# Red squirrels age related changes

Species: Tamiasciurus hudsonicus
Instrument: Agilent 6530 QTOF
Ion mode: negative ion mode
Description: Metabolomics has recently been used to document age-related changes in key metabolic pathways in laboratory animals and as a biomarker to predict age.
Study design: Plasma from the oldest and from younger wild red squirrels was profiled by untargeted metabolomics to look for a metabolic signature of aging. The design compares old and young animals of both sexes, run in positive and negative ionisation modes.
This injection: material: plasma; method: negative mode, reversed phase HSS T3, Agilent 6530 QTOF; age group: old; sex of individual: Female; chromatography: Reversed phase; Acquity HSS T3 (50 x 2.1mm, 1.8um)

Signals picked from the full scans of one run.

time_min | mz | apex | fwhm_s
20.60 | 475.268 | 2.9e4 | 6
20.60 | 837.551 | 1.9e4 | 3
20.60 | 465.238 | 1.3e4 | 4
20.61 | 580.326 | 3.4e4 | 10
20.67 | 335.223 | 1.4e4 | 5
20.70 | 293.212 | 1.3e4 | 4
20.76 | 309.207 | 3.9e4 | 8
20.79 | 582.341 | 1.5e4 | 9
20.80 | 373.223 | 1.2e4 | 5
20.82 | 580.325 | 2.4e4 | 5
20.88 | 315.253 | 2.0e4 | 4
20.90 | 361.223 | 1.5e4 | 5
20.96 | 445.296 | 1.9e4 | 5
21.03 | 313.238 | 1.7e4 | 6
21.07 | 580.326 | 1.2e4 | 4
21.16 | 313.238 | 1.3e4 | 6
21.17 | 399.238 | 4.0e4 | 4
21.22 | 250.145 | 1.6e4 | 4
21.23 | 309.207 | 1.2e4 | 4
21.25 | 966.001 | 1.9e4 | 3
21.25 | 119.037 | 1.5e4 | 2
21.26 | 955.972 | 1.2e4 | 2
21.29 | 315.254 | 3.9e4 | 4
21.30 | 285.207 | 2.2e4 | 4
21.35 | 265.148 | 1.0e5 | 16
21.42 | 582.341 | 1.6e4 | 4
21.46 | 271.228 | 1.8e4 | 5
21.54 | 376.201 | 2.0e4 | 6
21.55 | 753.407 | 2.0e4 | 6
21.56 | 906.534 | 1.4e4 | 10
21.59 | 295.228 | 1.1e5 | 7
21.59 | 331.202 | 1.1e4 | 7
21.60 | 293.212 | 1.1e5 | 4
21.65 | 512.300 | 5.3e4 | 3
21.65 | 525.343 | 2.0e4 | 4
21.69 | 293.212 | 9.1e4 | 3
21.71 | 311.223 | 1.0e5 | 4
21.71 | 333.204 | 1.1e4 | 4
21.71 | 562.315 | 1.0e4 | 4
21.72 | 578.258 | 1.4e4 | 4
21.73 | 467.302 | 2.3e5 | 4
21.73 | 457.273 | 1.2e5 | 3
21.76 | 297.153 | 1.1e4 | 20
21.77 | 538.316 | 1.1e4 | 7
21.83 | 378.243 | 3.6e4 | 4
21.84 | 199.170 | 2.3e4 | 3
21.86 | 562.316 | 7.8e4 | 3
21.86 | 361.206 | 4.8e4 | 3
21.86 | 120.996 | 3.3e4 | 3
21.86 | 552.287 | 1.4e4 | 4
21.86 | 397.182 | 1.1e4 | 4
21.87 | 526.316 | 1.4e4 | 3
21.88 | 429.300 | 1.1e4 | 3
21.89 | 295.228 | 9.8e4 | 5
21.89 | 331.207 | 1.2e4 | 5
21.90 | 343.083 | 2.8e4 | 3
21.91 | 377.202 | 6.0e5 | 4
21.91 | 755.410 | 5.7e5 | 3
21.91 | 136.992 | 4.3e5 | 4
21.91 | 413.178 | 1.4e5 | 4
21.91 | 477.127 | 8.7e4 | 3
21.91 | 777.391 | 7.4e4 | 3
21.91 | 496.101 | 2.6e4 | 3
21.91 | 538.044 | 2.5e4 | 3
21.91 | 73.030 | 1.3e4 | 4
21.91 | 416.173 | 1.0e4 | 3
21.92 | 870.518 | 3.8e4 | 4
21.93 | 297.244 | 2.5e5 | 5
21.93 | 445.188 | 3.5e4 | 6
21.93 | 333.219 | 2.2e4 | 6
21.93 | 435.160 | 1.7e4 | 5
21.93 | 697.432 | 1.0e4 | 4
21.95 | 538.316 | 6.2e4 | 7
21.95 | 528.287 | 1.1e4 | 7
21.95 | 365.231 | 1.0e4 | 12
22.01 | 564.333 | 5.9e5 | 3
22.01 | 632.319 | 2.4e4 | 4
22.01 | 249.151 | 1.7e4 | 4
22.01 | 554.303 | 7.3e4 | 4
22.03 | 383.226 | 1.0e4 | 3
22.04 | 526.316 | 1.0e5 | 3
22.04 | 588.331 | 7.6e4 | 3
22.04 | 476.279 | 7.2e4 | 3
22.04 | 100.934 | 3.2e4 | 11
22.04 | 516.286 | 1.5e4 | 3
22.04 | 116.928 | 1.4e4 | 166
22.04 | 578.303 | 1.3e4 | 3
22.04 | 317.212 | 1.2e4 | 3
22.05 | 130.944 | 3.8e4 | 11
22.05 | 380.257 | 1.4e4 | 4
22.05 | 144.923 | 1.2e4 | 10
22.06 | 460.364 | 1.9e4 | 4
22.06 | 450.335 | 1.5e4 | 3
22.06 | 500.279 | 2.2e4 | 3
22.10 | 313.238 | 4.2e4 | 3
22.10 | 888.526 | 1.2e4 | 5
22.10 | 682.392 | 9.9e3 | 3
22.11 | 297.243 | 4.0e4 | 7
22.12 | 632.321 | 2.2e4 | 5
22.13 | 554.303 | 8.6e4 | 5
22.13 | 504.310 | 1.3e4 | 5
22.14 | 564.332 | 1.1e6 | 5
22.15 | 299.260 | 3.1e5 | 5
22.15 | 818.592 | 4.7e4 | 3
22.15 | 367.247 | 1.9e4 | 7
22.16 | 588.332 | 1.1e5 | 4
22.16 | 476.279 | 2.1e5 | 3
22.16 | 995.611 | 1.6e4 | 3
22.16 | 578.303 | 1.0e4 | 3
22.16 | 335.234 | 9.9e3 | 6
22.17 | 500.279 | 4.1e4 | 3
22.18 | 295.228 | 1.1e4 | 4
22.19 | 540.333 | 4.5e5 | 3
22.19 | 530.303 | 4.4e4 | 4
22.19 | 794.590 | 1.7e4 | 3
22.20 | 712.404 | 1.8e4 | 4
22.20 | 608.321 | 1.2e4 | 4
22.21 | 581.355 | 1.3e4 | 3
22.21 | 452.280 | 9.5e3 | 4
22.21 | 552.332 | 1.3e4 | 4
22.24 | 321.175 | 1.3e5 | 8
22.24 | 886.533 | 3.1e4 | 6
22.24 | 590.347 | 1.5e4 | 3
22.26 | 680.382 | 1.3e4 | 3
22.26 | 700.402 | 1.1e4 | 3
22.26 | 694.395 | 7.0e4 | 3
22.26 | 684.368 | 1.1e4 | 3
22.27 | 594.342 | 3.3e4 | 3
22.27 | 365.232 | 9.7e3 | 3
22.28 | 297.244 | 9.4e4 | 4
22.28 | 376.156 | 1.6e4 | 3
22.29 | 608.349 | 3.3e4 | 4
22.30 | 530.303 | 7.4e4 | 5
22.31 | 540.332 | 1.1e6 | 5
22.31 | 540.532 | 7.3e4 | 3
22.32 | 452.279 | 8.6e4 | 3
22.32 | 400.213 | 1.8e4 | 4
22.32 | 480.310 | 1.5e4 | 5
22.32 | 271.228 | 1.2e4 | 3
22.33 | 299.203 | 2.3e4 | 3
22.34 | 566.347 | 1.0e5 | 3
22.34 | 478.294 | 3.6e4 | 6
22.35 | 478.296 | 3.8e4 | 4
22.35 | 656.378 | 1.8e4 | 3
22.36 | 590.347 | 5.1e4 | 3
22.36 | 325.274 | 9.9e3 | 4
22.37 | 670.395 | 1.9e5 | 3
22.37 | 638.368 | 5.2e4 | 3
22.37 | 660.365 | 2.4e4 | 3
22.38 | 720.409 | 2.4e4 | 3
22.39 | 762.422 | 1.5e4 | 3
22.40 | 726.420 | 1.9e4 | 3
22.40 | 706.396 | 9.6e3 | 5
22.41 | 634.367 | 3.4e4 | 2
22.41 | 473.364 | 2.6e4 | 3
22.41 | 690.399 | 1.1e4 | 3
22.42 | 556.319 | 6.4e4 | 5
22.43 | 566.348 | 8.9e5 | 4
22.43 | 506.326 | 1.1e4 | 4
22.45 | 478.295 | 1.9e5 | 3
22.45 | 634.348 | 1.5e4 | 3
22.45 | 400.214 | 1.1e4 | 3
22.47 | 696.410 | 4.6e4 | 3
22.47 | 664.384 | 2.2e4 | 5
22.47 | 297.243 | 1.3e4 | 3
22.48 | 271.228 | 4.4e4 | 3
22.48 | 666.397 | 2.0e4 | 4
22.48 | 698.422 | 1.6e4 | 3
22.48 | 608.357 | 1.1e4 | 3
22.50 | 227.202 | 4.6e4 | 3
22.50 | 650.402 | 2.4e4 | 3
22.50 | 295.190 | 1.4e4 | 3
22.51 | 752.439 | 1.1e4 | 5
22.51 | 311.169 | 1.1e4 | 14
22.52 | 554.347 | 1.4e5 | 3
22.52 | 399.276 | 2.3e4 | 3
22.52 | 341.270 | 2.1e4 | 3
22.52 | 750.452 | 1.7e4 | 5
22.52 | 544.315 | 1.6e4 | 3
22.52 | 389.246 | 1.5e4 | 3
22.53 | 377.273 | 3.1e4 | 33
22.53 | 668.380 | 1.1e4 | 3
22.53 | 906.533 | 1.0e4 | 12
22.54 | 682.426 | 1.5e4 | 2
22.54 | 690.401 | 1.4e4 | 6
22.55 | 712.440 | 4.0e4 | 3
22.55 | 680.411 | 1.9e4 | 3
22.56 | 592.362 | 2.9e4 | 4
22.56 | 526.351 | 1.6e4 | 3
22.56 | 693.410 | 1.2e4 | 5
22.56 | 888.528 | 1.0e4 | 5
22.56 | 702.414 | 1.1e4 | 6
22.57 | 277.217 | 6.0e4 | 4
22.57 | 664.419 | 4.9e4 | 3
22.57 | 740.437 | 2.3e4 | 4
22.57 | 770.446 | 1.2e4 | 3
22.57 | 790.454 | 1.1e4 | 4
22.58 | 676.416 | 1.1e4 | 3
22.60 | 876.555 | 1.5e4 | 5
22.61 | 568.363 | 2.0e5 | 3
22.61 | 558.334 | 1.8e4 | 3
22.61 | 480.309 | 2.0e4 | 3
22.62 | 726.457 | 6.2e4 | 4
22.62 | 722.426 | 3.5e4 | 3
22.62 | 716.421 | 1.7e4 | 5
22.62 | 708.420 | 1.6e4 | 6
22.62 | 738.450 | 1.2e4 | 4
22.63 | 253.217 | 4.8e4 | 4
22.63 | 694.427 | 2.9e4 | 4
22.63 | 707.424 | 1.6e4 | 4
22.63 | 413.307 | 1.3e4 | 3
22.63 | 728.444 | 1.3e4 | 4
22.64 | 552.368 | 1.9e4 | 3
22.64 | 690.423 | 1.5e4 | 3
22.65 | 692.415 | 3.0e4 | 3
22.65 | 622.375 | 1.3e4 | 3
22.66 | 636.389 | 1.0e5 | 3
22.66 | 885.551 | 3.7e4 | 44
22.66 | 706.424 | 1.1e4 | 7
22.67 | 477.323 | 1.7e4 | 3
22.67 | 752.469 | 1.1e4 | 4
22.68 | 301.218 | 2.5e4 | 3
22.68 | 684.411 | 1.1e4 | 3
22.69 | 568.364 | 5.6e5 | 4
22.69 | 558.334 | 3.3e4 | 4
22.71 | 480.311 | 1.7e5 | 3
22.71 | 241.217 | 3.2e4 | 3
22.71 | 698.426 | 5.1e4 | 3
22.71 | 666.400 | 1.7e4 | 5
22.71 | 610.374 | 1.7e4 | 3
22.71 | 764.511 | 1.0e4 | 3
22.72 | 852.561 | 5.9e4 | 4
22.72 | 391.288 | 2.9e4 | 24
22.73 | 327.234 | 1.9e4 | 3
22.73 | 754.452 | 1.1e4 | 3
22.73 | 299.259 | 1.0e4 | 3
22.75 | 303.234 | 1.8e5 | 3
22.75 | 429.301 | 2.5e4 | 3
22.75 | 401.291 | 2.2e4 | 3
22.75 | 850.543 | 1.6e4 | 5
22.75 | 635.521 | 1.5e4 | 2
22.76 | 279.234 | 1.4e6 | 3
22.76 | 347.221 | 5.3e4 | 3
22.76 | 581.456 | 3.5e4 | 3
22.76 | 325.239 | 1.9e4 | 3
22.76 | 315.210 | 1.3e4 | 3
22.76 | 559.473 | 1.1e4 | 3
22.76 | 784.479 | 1.1e4 | 4
22.76 | 878.575 | 3.1e4 | 5
22.76 | 625.524 | 3.0e4 | 4
22.76 | 611.508 | 2.7e4 | 4
22.76 | 686.421 | 2.6e4 | 3
22.76 | 895.633 | 2.4e4 | 3
22.76 | 594.378 | 1.3e4 | 6
22.76 | 661.400 | 1.1e4 | 4
22.76 | 452.188 | 1.1e4 | 5
22.76 | 642.396 | 9.6e3 | 3
22.77 | 790.520 | 1.9e4 | 4
22.78 | 694.430 | 1.4e4 | 4
22.78 | 678.433 | 1.4e4 | 3
22.81 | 267.233 | 4.9e4 | 3
22.81 | 916.553 | 1.3e4 | 7
22.81 | 810.494 | 1.5e4 | 4
22.82 | 740.473 | 2.5e4 | 3
22.82 | 708.441 | 1.3e4 | 4
22.83 | 692.447 | 3.2e4 | 3
22.83 | 464.315 | 1.5e4 | 3
22.83 | 890.546 | 1.1e4 | 11
22.83 | 932.552 | 1.0e4 | 8
22.84 | 848.528 | 1.3e4 | 9
22.84 | 846.516 | 1.2e4 | 15
22.84 | 918.567 | 1.0e4 | 22
22.85 | 582.379 | 1.3e4 | 3
22.85 | 934.564 | 1.1e4 | 8
22.86 | 866.575 | 3.2e4 | 6
22.86 | 874.543 | 1.7e4 | 19
22.86 | 511.365 | 1.4e4 | 4
22.87 | 754.489 | 3.8e4 | 4
22.87 | 722.461 | 1.7e4 | 4
22.87 | 587.508 | 1.5e4 | 3
22.87 | 844.505 | 1.3e4 | 13
22.87 | 744.458 | 1.0e4 | 4
22.87 | 596.396 | 9.9e3 | 3
22.88 | 255.233 | 7.0e5 | 3
22.88 | 391.288 | 4.5e4 | 21
22.88 | 323.221 | 4.5e4 | 4
22.88 | 601.524 | 4.2e4 | 4
22.88 | 305.248 | 4.0e4 | 3
22.88 | 301.238 | 3.8e4 | 3
22.88 | 638.422 | 3.8e4 | 3
22.88 | 533.456 | 2.8e4 | 3
22.88 | 823.634 | 2.1e4 | 3
22.88 | 495.370 | 2.0e4 | 3
22.88 | 466.331 | 1.9e4 | 3
22.88 | 511.472 | 1.6e4 | 3
22.88 | 828.505 | 1.3e4 | 15
22.88 | 428.187 | 1.3e4 | 5
22.88 | 613.399 | 1.2e4 | 4
22.88 | 848.650 | 1.1e4 | 3
22.88 | 862.540 | 9.8e3 | 16
22.88 | 666.435 | 9.7e3 | 4
22.89 | 479.375 | 7.8e4 | 3
22.89 | 987.700 | 1.9e4 | 3
22.89 | 777.468 | 1.7e4 | 3
22.89 | 329.248 | 1.7e4 | 3
22.92 | 880.593 | 1.2e5 | 4
22.92 | 792.537 | 2.9e4 | 4
22.92 | 870.555 | 1.1e4 | 5
22.93 | 872.534 | 2.7e4 | 8
22.93 | 734.461 | 1.0e4 | 3
22.96 | 830.519 | 1.7e4 | 14
22.96 | 878.575 | 1.6e4 | 6
22.96 | 522.286 | 1.2e4 | 3
22.96 | 281.249 | 1.8e6 | 3
22.96 | 349.237 | 6.2e4 | 4
22.96 | 585.487 | 5.2e4 | 3
22.96 | 627.540 | 4.6e4 | 4
22.96 | 901.679 | 4.5e4 | 4
22.96 | 327.254 | 4.1e4 | 3
22.96 | 690.454 | 4.1e4 | 3
22.96 | 563.505 | 2.9e4 | 3
22.96 | 902.671 | 2.8e4 | 4
22.96 | 814.523 | 1.7e4 | 8
22.96 | 317.225 | 1.7e4 | 3
22.96 | 665.431 | 1.5e4 | 4
22.96 | 454.203 | 1.4e4 | 5
22.96 | 646.427 | 1.3e4 | 4
22.96 | 791.505 | 1.1e4 | 4
22.96 | 926.704 | 1.0e4 | 3
22.97 | 812.509 | 3.6e4 | 3
22.97 | 905.830 | 2.6e4 | 3
22.97 | 669.580 | 2.2e4 | 3
22.97 | 790.522 | 1.2e4 | 4
22.97 | 659.550 | 1.1e4 | 3
23.00 | 856.536 | 2.6e4 | 5
23.00 | 819.489 | 1.0e4 | 3
23.01 | 495.370 | 1.7e4 | 3
23.01 | 904.584 | 1.1e4 | 4
23.02 | 876.560 | 1.7e4 | 8
23.04 | 407.317 | 1.5e4 | 3
23.05 | 834.551 | 1.5e5 | 5
23.06 | 269.248 | 1.4e4 | 3
23.06 | 824.517 | 1.2e4 | 10
23.06 | 713.521 | 1.5e4 | 5
23.06 | 796.514 | 1.2e4 | 4
23.07 | 778.560 | 1.5e4 | 4
23.07 | 307.264 | 1.2e4 | 4
23.10 | 832.537 | 2.2e5 | 5
23.10 | 822.510 | 1.5e4 | 6
23.12 | 860.565 | 4.1e4 | 11
23.13 | 772.512 | 1.4e4 | 6
23.13 | 295.264 | 1.0e4 | 3
23.14 | 894.607 | 1.8e4 | 9
23.15 | 770.499 | 2.1e4 | 5
23.16 | 858.552 | 1.1e5 | 5
23.17 | 848.545 | 1.3e4 | 6
23.19 | 900.558 | 3.8e4 | 8
23.20 | 902.573 | 2.3e4 | 9
23.21 | 796.514 | 1.4e4 | 6
23.21 | 878.576 | 2.3e4 | 5
23.21 | 846.554 | 1.5e4 | 7
23.22 | 456.219 | 1.4e4 | 6
23.23 | 351.252 | 4.4e4 | 4
23.23 | 907.728 | 3.2e4 | 3
23.23 | 329.270 | 1.4e4 | 3
23.23 | 669.462 | 1.4e4 | 4
23.24 | 283.265 | 3.5e5 | 3
23.24 | 589.518 | 2.7e4 | 3
23.24 | 694.487 | 1.9e4 | 3
23.24 | 650.459 | 1.1e4 | 3
23.26 | 840.540 | 1.0e4 | 8
23.27 | 818.557 | 9.5e4 | 4
23.28 | 832.536 | 3.3e4 | 3
23.31 | 309.280 | 4.9e4 | 3
23.31 | 377.268 | 2.1e4 | 3
23.32 | 862.582 | 1.6e5 | 5
23.32 | 421.227 | 2.7e4 | 7
23.32 | 798.529 | 2.4e4 | 4
23.32 | 852.549 | 1.4e4 | 7
23.32 | 800.542 | 1.0e4 | 4
23.33 | 774.530 | 5.0e4 | 4
23.33 | 844.570 | 3.0e4 | 5
23.33 | 756.519 | 1.8e4 | 3
23.33 | 693.495 | 1.4e4 | 5
23.37 | 860.568 | 2.3e5 | 6
23.37 | 772.515 | 3.0e4 | 5
23.37 | 850.539 | 1.5e4 | 7
23.37 | 900.562 | 1.3e4 | 4
23.39 | 928.554 | 1.1e4 | 12
23.41 | 816.541 | 8.0e4 | 8
23.46 | 886.570 | 2.6e4 | 15
23.49 | 842.556 | 4.9e4 | 6
23.53 | 819.559 | 1.5e4 | 6
23.56 | 863.582 | 1.9e4 | 5
23.59 | 846.587 | 1.3e5 | 5
23.59 | 836.556 | 1.4e4 | 6
23.59 | 914.576 | 1.1e4 | 6
23.60 | 695.510 | 1.4e4 | 7
23.61 | 758.535 | 2.0e4 | 5
23.62 | 860.567 | 3.8e4 | 4
